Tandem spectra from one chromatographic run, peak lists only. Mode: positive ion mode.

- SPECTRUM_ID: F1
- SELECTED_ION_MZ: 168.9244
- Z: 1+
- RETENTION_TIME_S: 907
MZ 120.0236 INT 104
MZ 125.9737 INT 999
MZ 127.0391 INT 66
MZ 136.0632 INT 100
MZ 139.9529 INT 102
MZ 140.0706 INT 20
MZ 150.9143 INT 85
MZ 151.0753 INT 40
MZ 151.0885 INT 20
MZ 168.9250 INT 516

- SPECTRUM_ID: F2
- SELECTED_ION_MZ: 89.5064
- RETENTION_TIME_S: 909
MZ 68.9935 INT 107
MZ 77.9986 INT 999
MZ 82.9964 INT 985
MZ 83.0445 INT 55
MZ 86.9613 INT 51
MZ 87.0040 INT 376
MZ 87.1069 INT 55

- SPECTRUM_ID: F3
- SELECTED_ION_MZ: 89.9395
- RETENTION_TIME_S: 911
MZ 50.0222 INT 52
MZ 56.9742 INT 56
MZ 64.9122 INT 64
MZ 68.9934 INT 123
MZ 77.9987 INT 999
MZ 82.9965 INT 836
MZ 87.0039 INT 379
MZ 88.0043 INT 101

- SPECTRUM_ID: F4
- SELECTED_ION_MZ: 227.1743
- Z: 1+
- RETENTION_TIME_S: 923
MZ 100.1119 INT 21
MZ 101.1153 INT 47
MZ 105.9343 INT 27
MZ 120.0235 INT 86
MZ 169.9299 INT 36
MZ 174.9361 INT 21
MZ 180.1784 INT 22
MZ 209.8728 INT 44
MZ 209.9251 INT 47
MZ 210.1682 INT 999

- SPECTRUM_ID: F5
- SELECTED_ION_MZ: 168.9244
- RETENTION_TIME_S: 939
MZ 105.9345 INT 31
MZ 108.9472 INT 21
MZ 120.0235 INT 112
MZ 123.0800 INT 23
MZ 123.9480 INT 21
MZ 125.9736 INT 999
MZ 126.9769 INT 40
MZ 127.0388 INT 51
MZ 136.0630 INT 78
MZ 139.9530 INT 85
MZ 150.9146 INT 88
MZ 151.0754 INT 36
MZ 152.0579 INT 28
MZ 168.9250 INT 507

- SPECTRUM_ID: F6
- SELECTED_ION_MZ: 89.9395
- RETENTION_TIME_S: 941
MZ 68.9935 INT 157
MZ 77.9987 INT 999
MZ 78.9989 INT 136
MZ 82.9965 INT 749
MZ 83.9969 INT 89
MZ 87.0040 INT 376
MZ 88.0040 INT 92

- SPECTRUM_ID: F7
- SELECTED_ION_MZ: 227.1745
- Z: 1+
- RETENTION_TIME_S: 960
MZ 100.1120 INT 27
MZ 101.1154 INT 31
MZ 105.9345 INT 30
MZ 120.0235 INT 72
MZ 169.9299 INT 84
MZ 209.8733 INT 43
MZ 209.9249 INT 47
MZ 210.1682 INT 999

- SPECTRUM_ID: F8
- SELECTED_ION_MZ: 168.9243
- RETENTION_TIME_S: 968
MZ 86.0599 INT 36
MZ 120.0237 INT 101
MZ 125.9737 INT 999
MZ 126.9770 INT 36
MZ 127.0392 INT 57
MZ 136.0632 INT 88
MZ 139.9530 INT 98
MZ 150.9145 INT 73
MZ 151.0758 INT 35
MZ 168.9251 INT 667

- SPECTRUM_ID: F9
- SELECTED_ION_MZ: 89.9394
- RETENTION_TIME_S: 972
MZ 68.9934 INT 176
MZ 74.8987 INT 63
MZ 77.9986 INT 999
MZ 78.9989 INT 140
MZ 82.9964 INT 690
MZ 87.0040 INT 411

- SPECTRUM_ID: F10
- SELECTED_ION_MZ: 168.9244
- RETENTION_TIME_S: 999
MZ 117.9396 INT 26
MZ 120.0237 INT 185
MZ 125.9738 INT 999
MZ 126.9769 INT 38
MZ 127.0389 INT 55
MZ 136.0632 INT 80
MZ 139.9530 INT 78
MZ 140.0341 INT 25
MZ 150.0544 INT 29
MZ 150.9089 INT 24
MZ 150.9149 INT 76
MZ 151.0757 INT 40
MZ 155.9142 INT 24
MZ 168.9251 INT 659

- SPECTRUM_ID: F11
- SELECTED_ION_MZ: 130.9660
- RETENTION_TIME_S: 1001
MZ 89.9397 INT 32
MZ 112.9559 INT 999
MZ 120.0237 INT 116
MZ 130.9665 INT 394

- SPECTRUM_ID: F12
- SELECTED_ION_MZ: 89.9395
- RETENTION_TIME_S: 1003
MZ 61.0488 INT 70
MZ 63.9612 INT 68
MZ 68.9934 INT 267
MZ 72.8989 INT 57
MZ 77.9987 INT 999
MZ 78.9989 INT 150
MZ 82.9965 INT 985
MZ 87.0040 INT 348
MZ 88.0040 INT 81

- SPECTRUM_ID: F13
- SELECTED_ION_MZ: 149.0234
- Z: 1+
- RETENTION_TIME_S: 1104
MZ 55.9504 INT 358
MZ 58.0645 INT 999
MZ 67.0039 INT 422
MZ 70.8803 INT 413
MZ 78.8763 INT 418
MZ 84.0133 INT 371
MZ 95.9386 INT 357
MZ 104.0970 INT 438
MZ 120.0238 INT 841
MZ 121.0284 INT 839
MZ 131.0492 INT 991
MZ 133.0138 INT 650

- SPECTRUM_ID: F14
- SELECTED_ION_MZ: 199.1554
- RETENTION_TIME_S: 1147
MZ 58.0645 INT 324
MZ 67.0104 INT 112
MZ 77.0851 INT 111
MZ 82.9912 INT 103
MZ 86.8939 INT 110
MZ 122.9636 INT 103
MZ 154.9194 INT 217
MZ 156.8404 INT 106
MZ 169.0733 INT 119
MZ 169.9302 INT 836
MZ 170.9142 INT 347
MZ 171.0919 INT 999
MZ 172.0997 INT 402
MZ 182.0602 INT 953

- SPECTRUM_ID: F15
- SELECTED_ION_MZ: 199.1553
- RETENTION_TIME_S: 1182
MZ 67.9566 INT 123
MZ 89.9459 INT 114
MZ 94.9406 INT 119
MZ 102.9346 INT 131
MZ 120.0235 INT 258
MZ 146.0673 INT 121
MZ 169.9300 INT 999
MZ 170.9141 INT 339
MZ 171.0918 INT 530
MZ 172.0998 INT 278
MZ 182.0603 INT 458
MZ 192.1591 INT 110
MZ 195.9306 INT 256

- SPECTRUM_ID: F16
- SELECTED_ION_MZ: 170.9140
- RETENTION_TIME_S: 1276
MZ 120.0236 INT 179
MZ 129.9585 INT 74
MZ 143.9751 INT 54
MZ 143.9798 INT 61
MZ 145.8860 INT 59
MZ 152.9035 INT 250
MZ 170.9140 INT 999

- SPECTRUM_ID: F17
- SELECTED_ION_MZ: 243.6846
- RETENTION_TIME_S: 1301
MZ 108.0446 INT 60
MZ 123.1169 INT 639
MZ 124.1203 INT 46
MZ 173.1228 INT 123
MZ 181.9302 INT 66
MZ 184.1693 INT 64
MZ 193.1386 INT 999
MZ 196.9536 INT 337
MZ 199.8525 INT 76
MZ 214.9642 INT 48
MZ 215.1517 INT 191
MZ 225.9771 INT 74
MZ 226.1438 INT 55
MZ 227.9355 INT 95

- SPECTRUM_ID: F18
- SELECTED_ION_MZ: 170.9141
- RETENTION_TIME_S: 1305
MZ 63.8993 INT 64
MZ 103.9621 INT 76
MZ 120.0237 INT 148
MZ 127.0847 INT 70
MZ 132.0575 INT 51
MZ 152.9033 INT 185
MZ 170.9141 INT 999

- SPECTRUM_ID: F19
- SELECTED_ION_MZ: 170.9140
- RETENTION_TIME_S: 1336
MZ 58.0314 INT 59
MZ 87.9663 INT 55
MZ 96.0718 INT 59
MZ 98.9331 INT 58
MZ 99.9586 INT 59
MZ 120.0238 INT 197
MZ 121.9801 INT 70
MZ 138.0123 INT 58
MZ 144.1606 INT 55
MZ 152.9031 INT 159
MZ 153.0910 INT 65
MZ 154.1572 INT 60
MZ 156.8138 INT 55
MZ 170.9141 INT 999

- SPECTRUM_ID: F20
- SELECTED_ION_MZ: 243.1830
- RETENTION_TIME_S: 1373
MZ 108.0445 INT 74
MZ 123.1169 INT 261
MZ 173.1229 INT 54
MZ 181.9301 INT 222
MZ 193.1385 INT 595
MZ 196.9536 INT 999
MZ 197.9613 INT 211
MZ 198.9692 INT 83
MZ 214.9642 INT 88
MZ 215.1511 INT 92
MZ 225.1595 INT 76
MZ 225.9775 INT 75
MZ 226.1441 INT 109
MZ 227.9356 INT 214

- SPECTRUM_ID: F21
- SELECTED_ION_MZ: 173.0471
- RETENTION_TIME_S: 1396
MZ 52.9091 INT 46
MZ 57.9889 INT 40
MZ 63.8938 INT 51
MZ 71.0050 INT 42
MZ 89.8957 INT 42
MZ 100.1120 INT 92
MZ 111.0441 INT 210
MZ 120.0235 INT 148
MZ 126.9718 INT 80
MZ 131.9505 INT 78
MZ 155.0703 INT 999
MZ 160.9092 INT 45

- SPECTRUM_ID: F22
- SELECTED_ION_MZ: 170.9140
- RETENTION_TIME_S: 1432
MZ 57.9496 INT 61
MZ 67.9436 INT 70
MZ 89.9946 INT 63
MZ 95.0481 INT 73
MZ 107.9527 INT 66
MZ 120.0237 INT 210
MZ 138.0906 INT 78
MZ 152.9034 INT 280
MZ 170.9140 INT 999

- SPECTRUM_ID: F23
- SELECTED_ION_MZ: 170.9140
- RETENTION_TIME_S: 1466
MZ 62.9573 INT 58
MZ 77.0896 INT 51
MZ 87.0933 INT 72
MZ 90.9628 INT 57
MZ 94.9955 INT 61
MZ 104.9933 INT 61
MZ 120.0239 INT 174
MZ 131.9519 INT 62
MZ 136.8401 INT 72
MZ 145.0694 INT 80
MZ 152.9034 INT 162
MZ 153.1027 INT 76
MZ 154.8445 INT 64
MZ 170.9141 INT 999

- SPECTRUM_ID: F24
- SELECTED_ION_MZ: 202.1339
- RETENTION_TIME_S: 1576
MZ 108.0444 INT 106
MZ 109.0477 INT 35
MZ 120.0238 INT 22
MZ 120.0802 INT 12
MZ 128.0291 INT 10
MZ 136.0054 INT 13
MZ 137.9523 INT 11
MZ 146.0839 INT 35
MZ 146.1178 INT 20
MZ 161.1077 INT 56
MZ 172.0744 INT 12
MZ 184.0765 INT 18
MZ 197.9260 INT 20
MZ 202.1340 INT 999

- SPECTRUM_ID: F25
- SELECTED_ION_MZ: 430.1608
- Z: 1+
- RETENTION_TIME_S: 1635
MZ 208.9534 INT 151
MZ 210.9502 INT 73
MZ 318.9221 INT 388
MZ 319.9254 INT 90
MZ 320.9191 INT 651
MZ 321.7269 INT 23
MZ 331.7963 INT 87
MZ 341.0183 INT 34
MZ 342.0176 INT 150
MZ 360.0315 INT 30
MZ 368.0770 INT 82
MZ 385.1030 INT 999
MZ 385.2068 INT 809
MZ 413.0766 INT 117

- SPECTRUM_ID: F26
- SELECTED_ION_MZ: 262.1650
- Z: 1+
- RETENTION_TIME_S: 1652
MZ 83.9802 INT 43
MZ 86.9518 INT 41
MZ 120.0239 INT 57
MZ 136.0066 INT 48
MZ 185.1978 INT 41
MZ 200.9170 INT 70
MZ 204.1165 INT 44
MZ 218.8680 INT 52
MZ 218.9063 INT 40
MZ 218.9269 INT 68
MZ 219.0405 INT 43
MZ 244.1908 INT 999
MZ 244.9057 INT 61
MZ 247.8942 INT 119

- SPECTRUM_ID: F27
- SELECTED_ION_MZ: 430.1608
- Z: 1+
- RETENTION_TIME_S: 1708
MZ 208.9534 INT 111
MZ 210.9501 INT 51
MZ 318.9223 INT 245
MZ 319.9254 INT 50
MZ 320.9192 INT 466
MZ 331.7967 INT 83
MZ 341.0174 INT 53
MZ 342.0180 INT 221
MZ 347.8487 INT 59
MZ 360.0284 INT 41
MZ 368.0764 INT 51
MZ 385.1031 INT 999
MZ 385.2056 INT 58
MZ 413.0771 INT 214

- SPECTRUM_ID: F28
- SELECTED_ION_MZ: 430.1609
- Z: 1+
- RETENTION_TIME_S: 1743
MZ 208.9534 INT 183
MZ 210.9503 INT 135
MZ 318.9221 INT 593
MZ 319.9257 INT 103
MZ 320.9191 INT 910
MZ 331.7965 INT 99
MZ 341.0168 INT 81
MZ 342.0185 INT 259
MZ 347.8480 INT 41
MZ 360.0283 INT 100
MZ 368.0764 INT 42
MZ 385.1031 INT 999
MZ 385.2069 INT 44
MZ 413.0770 INT 170

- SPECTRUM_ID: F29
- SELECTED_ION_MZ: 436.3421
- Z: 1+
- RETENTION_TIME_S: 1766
MZ 118.1407 INT 49
MZ 140.8579 INT 50
MZ 149.0215 INT 57
MZ 258.8307 INT 61
MZ 262.7211 INT 62
MZ 267.8259 INT 56
MZ 286.9120 INT 50
MZ 289.9746 INT 50
MZ 322.9154 INT 198
MZ 324.9130 INT 216
MZ 337.9725 INT 105
MZ 389.1431 INT 60
MZ 391.2845 INT 999
MZ 433.0005 INT 52

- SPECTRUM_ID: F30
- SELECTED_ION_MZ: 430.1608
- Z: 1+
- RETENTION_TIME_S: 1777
MZ 145.0914 INT 23
MZ 208.9535 INT 162
MZ 210.9504 INT 88
MZ 274.8188 INT 27
MZ 297.3564 INT 23
MZ 318.9219 INT 422
MZ 319.9249 INT 49
MZ 320.9193 INT 723
MZ 331.7964 INT 46
MZ 342.0180 INT 114
MZ 368.0763 INT 39
MZ 385.1031 INT 999
MZ 385.2087 INT 40
MZ 413.0771 INT 230

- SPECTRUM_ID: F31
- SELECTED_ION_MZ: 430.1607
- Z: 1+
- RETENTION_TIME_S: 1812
MZ 208.9533 INT 108
MZ 210.9501 INT 50
MZ 318.9221 INT 272
MZ 319.9253 INT 54
MZ 320.9192 INT 512
MZ 331.7972 INT 44
MZ 341.0193 INT 54
MZ 342.0177 INT 147
MZ 360.0289 INT 43
MZ 368.0764 INT 85
MZ 385.1030 INT 999
MZ 385.2090 INT 28
MZ 413.0760 INT 102

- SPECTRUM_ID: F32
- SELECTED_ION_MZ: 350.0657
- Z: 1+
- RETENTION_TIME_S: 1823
MZ 303.0400 INT 32
MZ 304.0241 INT 99
MZ 321.0508 INT 126
MZ 322.0347 INT 999
MZ 331.0713 INT 26
MZ 350.0661 INT 271

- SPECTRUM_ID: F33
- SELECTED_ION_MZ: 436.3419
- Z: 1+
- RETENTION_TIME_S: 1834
MZ 210.9504 INT 47
MZ 286.8235 INT 45
MZ 322.9156 INT 130
MZ 324.9141 INT 145
MZ 337.2342 INT 75
MZ 337.9714 INT 66
MZ 344.1552 INT 64
MZ 362.1654 INT 78
MZ 379.0825 INT 44
MZ 390.8202 INT 47
MZ 391.2052 INT 54
MZ 391.2845 INT 999
MZ 394.8199 INT 64
MZ 418.1960 INT 50

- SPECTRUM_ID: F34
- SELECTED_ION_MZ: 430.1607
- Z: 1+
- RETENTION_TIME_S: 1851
MZ 208.9531 INT 48
MZ 210.9501 INT 33
MZ 318.9219 INT 164
MZ 319.9251 INT 50
MZ 320.9194 INT 289
MZ 331.7975 INT 44
MZ 341.0182 INT 25
MZ 342.0179 INT 99
MZ 347.8491 INT 20
MZ 367.0927 INT 31
MZ 368.0765 INT 63
MZ 385.1032 INT 999
MZ 385.2072 INT 46
MZ 413.0770 INT 188

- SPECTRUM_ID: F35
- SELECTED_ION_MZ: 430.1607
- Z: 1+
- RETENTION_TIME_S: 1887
MZ 208.9535 INT 73
MZ 210.9502 INT 31
MZ 318.9222 INT 190
MZ 319.9249 INT 54
MZ 320.9193 INT 322
MZ 331.7962 INT 30
MZ 341.0177 INT 41
MZ 342.0182 INT 157
MZ 360.0283 INT 46
MZ 368.0770 INT 77
MZ 385.1031 INT 999
MZ 385.2074 INT 31
MZ 413.0769 INT 99

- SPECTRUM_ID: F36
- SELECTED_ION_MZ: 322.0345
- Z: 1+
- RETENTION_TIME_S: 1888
MZ 304.0241 INT 999
MZ 305.0276 INT 140
MZ 322.0347 INT 253

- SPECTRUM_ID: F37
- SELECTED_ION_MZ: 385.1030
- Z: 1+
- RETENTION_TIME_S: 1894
MZ 340.8959 INT 43
MZ 341.1837 INT 31
MZ 341.2164 INT 79
MZ 350.0655 INT 91
MZ 358.9060 INT 33
MZ 368.0768 INT 974
MZ 368.2143 INT 38
MZ 369.0800 INT 999

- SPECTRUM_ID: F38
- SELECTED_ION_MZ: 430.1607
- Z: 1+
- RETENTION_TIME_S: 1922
MZ 208.9533 INT 32
MZ 210.9505 INT 26
MZ 318.9221 INT 103
MZ 319.9254 INT 35
MZ 320.9194 INT 166
MZ 331.7968 INT 27
MZ 342.0179 INT 58
MZ 368.0765 INT 74
MZ 385.1031 INT 999
MZ 385.2076 INT 27
MZ 395.0662 INT 21
MZ 412.0638 INT 24
MZ 413.0770 INT 137

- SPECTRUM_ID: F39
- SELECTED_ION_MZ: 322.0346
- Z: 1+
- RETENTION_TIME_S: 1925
MZ 304.0241 INT 999
MZ 305.0276 INT 204
MZ 322.0347 INT 252

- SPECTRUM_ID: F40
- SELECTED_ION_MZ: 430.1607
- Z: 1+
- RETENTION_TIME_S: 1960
MZ 318.9222 INT 91
MZ 319.9256 INT 38
MZ 320.9192 INT 118
MZ 331.7961 INT 33
MZ 341.0183 INT 28
MZ 342.0178 INT 81
MZ 367.0916 INT 22
MZ 368.0768 INT 70
MZ 385.1032 INT 999
MZ 385.2087 INT 22
MZ 386.2648 INT 31
MZ 395.0655 INT 32
MZ 413.0769 INT 320

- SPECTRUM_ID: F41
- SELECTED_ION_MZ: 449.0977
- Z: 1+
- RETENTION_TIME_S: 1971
MZ 120.0233 INT 60
MZ 127.9039 INT 40
MZ 163.1827 INT 36
MZ 170.7964 INT 36
MZ 201.9259 INT 38
MZ 205.1335 INT 622
MZ 209.1637 INT 49
MZ 302.2118 INT 34
MZ 321.2650 INT 110
MZ 336.2282 INT 176
MZ 388.4404 INT 41
MZ 430.0763 INT 54
MZ 431.0876 INT 999
MZ 431.3016 INT 401

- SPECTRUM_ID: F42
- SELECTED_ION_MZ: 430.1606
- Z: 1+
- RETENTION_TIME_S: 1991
MZ 208.9532 INT 57
MZ 318.9218 INT 134
MZ 319.9254 INT 34
MZ 320.9191 INT 238
MZ 331.7957 INT 43
MZ 341.0179 INT 31
MZ 342.0178 INT 89
MZ 368.0769 INT 61
MZ 385.1031 INT 999
MZ 385.2415 INT 25
MZ 386.2661 INT 26
MZ 395.0658 INT 62
MZ 412.2794 INT 34
MZ 413.0769 INT 588

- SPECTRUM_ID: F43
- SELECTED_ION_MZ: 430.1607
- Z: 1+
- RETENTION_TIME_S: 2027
MZ 208.9533 INT 83
MZ 210.9505 INT 41
MZ 318.9223 INT 181
MZ 319.9253 INT 76
MZ 320.9191 INT 392
MZ 341.0171 INT 31
MZ 342.0185 INT 150
MZ 347.8497 INT 36
MZ 360.0276 INT 37
MZ 368.0766 INT 82
MZ 385.1031 INT 999
MZ 385.2432 INT 425
MZ 395.0660 INT 82
MZ 413.0768 INT 516

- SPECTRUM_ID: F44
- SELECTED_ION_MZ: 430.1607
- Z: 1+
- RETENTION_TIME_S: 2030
MZ 208.9531 INT 45
MZ 210.9501 INT 22
MZ 318.9222 INT 134
MZ 320.9192 INT 273
MZ 385.2434 INT 48
MZ 386.0872 INT 999
MZ 395.0662 INT 73
MZ 413.0768 INT 610

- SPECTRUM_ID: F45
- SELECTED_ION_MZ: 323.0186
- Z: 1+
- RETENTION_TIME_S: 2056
MZ 251.0340 INT 35
MZ 295.0238 INT 46
MZ 304.0241 INT 999
MZ 305.0276 INT 202
MZ 323.0187 INT 522

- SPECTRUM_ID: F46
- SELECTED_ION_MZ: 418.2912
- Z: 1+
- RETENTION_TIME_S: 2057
MZ 113.1311 INT 52
MZ 120.0230 INT 60
MZ 121.9500 INT 49
MZ 171.8517 INT 61
MZ 312.8855 INT 63
MZ 329.9041 INT 58
MZ 368.0762 INT 122
MZ 379.1497 INT 50
MZ 384.0713 INT 72
MZ 400.0611 INT 84
MZ 401.0771 INT 999
MZ 402.0608 INT 204
MZ 413.2867 INT 63
MZ 416.3752 INT 60

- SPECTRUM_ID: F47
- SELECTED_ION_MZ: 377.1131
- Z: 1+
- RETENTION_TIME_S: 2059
MZ 303.0396 INT 26
MZ 321.0508 INT 122
MZ 331.0714 INT 187
MZ 349.0818 INT 999
MZ 377.1133 INT 486

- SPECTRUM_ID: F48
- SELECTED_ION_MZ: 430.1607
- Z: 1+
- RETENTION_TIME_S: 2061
MZ 208.9533 INT 101
MZ 318.9220 INT 258
MZ 319.9262 INT 48
MZ 320.9191 INT 373
MZ 331.7971 INT 28
MZ 342.0183 INT 50
MZ 368.0760 INT 81
MZ 385.1032 INT 999
MZ 385.2432 INT 219
MZ 386.2644 INT 34
MZ 395.0662 INT 86
MZ 412.2801 INT 37
MZ 413.0769 INT 777

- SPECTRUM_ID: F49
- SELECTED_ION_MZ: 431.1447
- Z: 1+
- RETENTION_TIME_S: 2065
MZ 318.9222 INT 59
MZ 320.9193 INT 112
MZ 386.0872 INT 999
MZ 395.0658 INT 31
MZ 413.0768 INT 277

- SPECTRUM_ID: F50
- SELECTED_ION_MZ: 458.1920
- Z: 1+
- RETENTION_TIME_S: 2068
MZ 350.0668 INT 75
MZ 351.0692 INT 116
MZ 386.0866 INT 42
MZ 396.1252 INT 28
MZ 413.1346 INT 138
MZ 414.0795 INT 50
MZ 414.1378 INT 999
MZ 441.1280 INT 182

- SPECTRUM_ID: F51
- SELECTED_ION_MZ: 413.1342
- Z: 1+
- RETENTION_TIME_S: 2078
MZ 351.0693 INT 20
MZ 368.0770 INT 30
MZ 369.0801 INT 233
MZ 378.1165 INT 128
MZ 395.0667 INT 32
MZ 396.0674 INT 64
MZ 396.1273 INT 999

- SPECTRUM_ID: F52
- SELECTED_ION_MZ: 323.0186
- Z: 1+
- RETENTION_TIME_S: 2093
MZ 251.0340 INT 34
MZ 295.0239 INT 48
MZ 304.0241 INT 999
MZ 305.0276 INT 164
MZ 323.0187 INT 633

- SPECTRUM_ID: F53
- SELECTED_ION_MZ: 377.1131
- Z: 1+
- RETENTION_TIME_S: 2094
MZ 303.0396 INT 27
MZ 321.0507 INT 122
MZ 331.0714 INT 185
MZ 349.0818 INT 999
MZ 377.1133 INT 557

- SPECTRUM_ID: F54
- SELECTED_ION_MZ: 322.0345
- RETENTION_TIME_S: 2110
MZ 303.0401 INT 128
MZ 304.0241 INT 999
MZ 322.0347 INT 266

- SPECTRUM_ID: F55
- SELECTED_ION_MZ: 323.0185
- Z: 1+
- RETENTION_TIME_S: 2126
MZ 251.0340 INT 41
MZ 295.0238 INT 52
MZ 304.0242 INT 999
MZ 305.0276 INT 125
MZ 323.0187 INT 815

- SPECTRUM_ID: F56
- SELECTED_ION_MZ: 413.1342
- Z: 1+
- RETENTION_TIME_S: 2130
MZ 351.0698 INT 22
MZ 368.0765 INT 55
MZ 369.0802 INT 472
MZ 378.1166 INT 141
MZ 395.0665 INT 42
MZ 396.0668 INT 56
MZ 396.1273 INT 999

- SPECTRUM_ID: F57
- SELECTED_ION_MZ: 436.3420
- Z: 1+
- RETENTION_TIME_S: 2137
MZ 209.1644 INT 105
MZ 210.1493 INT 139
MZ 210.1676 INT 59
MZ 211.1520 INT 56
MZ 226.1915 INT 306
MZ 227.1950 INT 151
MZ 322.9173 INT 86
MZ 324.9140 INT 138
MZ 326.9076 INT 56
MZ 336.2281 INT 455
MZ 337.2317 INT 548
MZ 375.0185 INT 108
MZ 391.2846 INT 999
MZ 418.3258 INT 301

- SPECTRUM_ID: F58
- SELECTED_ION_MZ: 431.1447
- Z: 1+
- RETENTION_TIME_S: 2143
MZ 318.9222 INT 44
MZ 320.9192 INT 104
MZ 386.0871 INT 999
MZ 413.0768 INT 155

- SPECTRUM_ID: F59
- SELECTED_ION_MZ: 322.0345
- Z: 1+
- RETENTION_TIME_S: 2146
MZ 303.0402 INT 135
MZ 304.0241 INT 999
MZ 322.0347 INT 312

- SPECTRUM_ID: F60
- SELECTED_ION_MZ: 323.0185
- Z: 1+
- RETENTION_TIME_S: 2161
MZ 251.0340 INT 47
MZ 295.0237 INT 59
MZ 304.0241 INT 999
MZ 305.0276 INT 180
MZ 323.0187 INT 718

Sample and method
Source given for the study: environmental samples
Instrument: LTQ Orbitrap Velos Pro
Time: day 28
Material: stream water
Health: hydraulic fracturing impacted
Setting: Alex Branch stream
Microcosm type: abiotic
Treatment: DBNPA biocide
Title: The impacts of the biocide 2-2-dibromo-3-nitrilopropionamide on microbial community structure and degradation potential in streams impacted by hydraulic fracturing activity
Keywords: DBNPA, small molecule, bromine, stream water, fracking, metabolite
